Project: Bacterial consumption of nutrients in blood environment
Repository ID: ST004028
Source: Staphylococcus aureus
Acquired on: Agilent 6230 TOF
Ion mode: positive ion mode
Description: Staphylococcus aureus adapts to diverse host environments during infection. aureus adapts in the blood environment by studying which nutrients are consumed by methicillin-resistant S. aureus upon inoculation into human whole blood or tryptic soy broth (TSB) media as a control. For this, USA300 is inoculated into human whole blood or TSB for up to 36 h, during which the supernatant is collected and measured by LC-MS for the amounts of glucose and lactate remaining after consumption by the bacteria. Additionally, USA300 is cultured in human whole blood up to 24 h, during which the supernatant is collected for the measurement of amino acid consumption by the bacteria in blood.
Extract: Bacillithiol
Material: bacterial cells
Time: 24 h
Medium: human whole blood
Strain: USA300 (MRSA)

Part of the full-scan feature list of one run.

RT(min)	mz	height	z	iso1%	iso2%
2.46	200.103	2.4e4	-	-	-
2.46	218.157	2.2e4	-	-	-
2.46	416.050	1.4e4	-	-	-
2.46	519.348	1.1e4	-	-	-
2.46	173.118	1.1e4	-	-	-
2.46	460.327	1.1e4	-	-	-
2.46	352.120	1.0e4	-	-	-
2.46	651.148	9.0e3	-	-	-
2.46	408.183	8.8e3	-	-	-
2.46	244.088	8.7e3	-	-	-
2.47	349.147	2.4e4	-	-	-
2.47	412.049	2.4e4	1	25	-
2.47	135.106	1.6e4	-	-	-
2.47	322.189	1.6e4	-	-	-
2.47	280.158	1.2e4	-	-	-
2.47	472.359	1.1e4	-	-	-
2.47	144.118	1.0e4	-	-	-
2.47	411.057	9.8e3	-	-	-
2.47	348.147	8.8e3	-	-	-
2.47	71.050	8.7e3	-	-	-
2.47	418.048	8.5e3	-	-	-
2.47	497.299	7.8e3	-	-	-
2.49	186.075	4.7e4	-	-	-
2.49	131.107	2.9e4	-	-	-
2.49	386.057	2.5e4	-	-	-
2.49	123.075	1.9e4	-	-	-
2.49	472.114	1.8e4	-	-	-
2.49	145.098	1.5e4	-	-	-
2.49	154.028	1.3e4	-	-	-
2.49	644.559	1.3e4	1	48	-
2.49	614.140	1.0e4	-	-	-
2.49	353.991	1.0e4	-	-	-
2.49	245.113	9.6e3	-	-	-
2.49	670.202	8.1e3	-	-	-
2.51	177.148	1.4e4	-	-	-
2.51	295.212	9.0e3	-	-	-
2.51	337.129	8.9e3	-	-	-
2.51	323.066	8.4e3	-	-	-
2.52	224.002	3.6e4	-	-	-
2.52	376.056	3.3e4	-	-	-
2.52	262.183	2.6e4	-	-	-
2.52	501.070	2.2e4	-	-	-
2.52	253.038	1.7e4	-	-	-
2.52	648.631	1.6e4	1	51	-
2.52	398.040	1.4e4	-	-	-
2.52	523.055	1.4e4	-	-	-
2.52	225.098	1.2e4	-	-	-
2.52	626.084	1.2e4	-	-	-
2.52	127.029	1.1e4	-	-	-
2.52	252.049	1.1e4	-	-	-
2.52	397.228	1.0e4	-	-	-
2.52	474.032	9.1e3	-	-	-
2.54	185.094	4.4e4	-	-	-
2.54	206.140	1.5e4	-	-	-
2.54	511.071	1.2e4	-	-	-
2.54	298.061	1.2e4	-	-	-
2.54	495.077	9.3e3	-	-	-
2.54	136.114	8.5e3	-	-	-
2.54	636.084	8.3e3	-	-	-
2.54	273.024	8.0e3	-	-	-
2.56	410.052	4.2e4	-	-	-
2.57	116.067	4.8e4	-	-	-
2.57	183.094	3.9e4	-	-	-
2.57	116.115	3.8e4	-	-	-
2.57	93.091	1.2e4	-	-	-
2.57	174.134	1.1e4	-	-	-
2.57	368.045	1.0e4	-	-	-
2.57	408.352	8.4e3	-	-	-
2.59	417.045	4.2e4	-	-	-
2.59	283.286	2.5e4	-	-	-
2.59	391.290	2.1e4	1	38	-
2.59	358.985	2.0e4	-	-	-
2.59	159.157	1.3e4	-	-	-
2.59	369.253	1.0e4	-	-	-
2.59	447.346	9.2e3	-	-	-
2.59	179.160	8.9e3	-	-	-
2.61	305.168	3.3e4	1	19	-
2.61	162.144	2.7e4	-	-	-
2.61	515.417	1.3e4	-	-	-
2.61	152.071	1.2e4	-	-	-
2.61	244.196	9.7e3	-	-	-
2.61	270.110	9.4e3	-	-	-
2.62	194.060	4.3e4	-	-	-
2.62	123.094	1.7e4	-	-	-
2.62	266.074	1.7e4	-	-	-
2.62	173.125	1.5e4	-	-	-
2.62	336.322	1.4e4	-	-	-
2.62	360.982	1.3e4	-	-	-
2.62	300.207	1.2e4	-	-	-
2.62	319.242	1.1e4	-	-	-
2.62	70.065	1.1e4	-	-	-
2.62	520.437	1.0e4	-	-	-
2.62	159.110	9.3e3	-	-	-
2.62	140.073	8.0e3	-	-	-
2.64	278.216	5.1e4	-	-	-
2.64	226.121	2.9e4	1	25	-
2.64	216.198	2.3e4	-	-	-
2.64	301.074	2.2e4	-	-	-
2.64	365.170	1.9e4	-	-	-
2.64	85.080	1.9e4	-	-	-
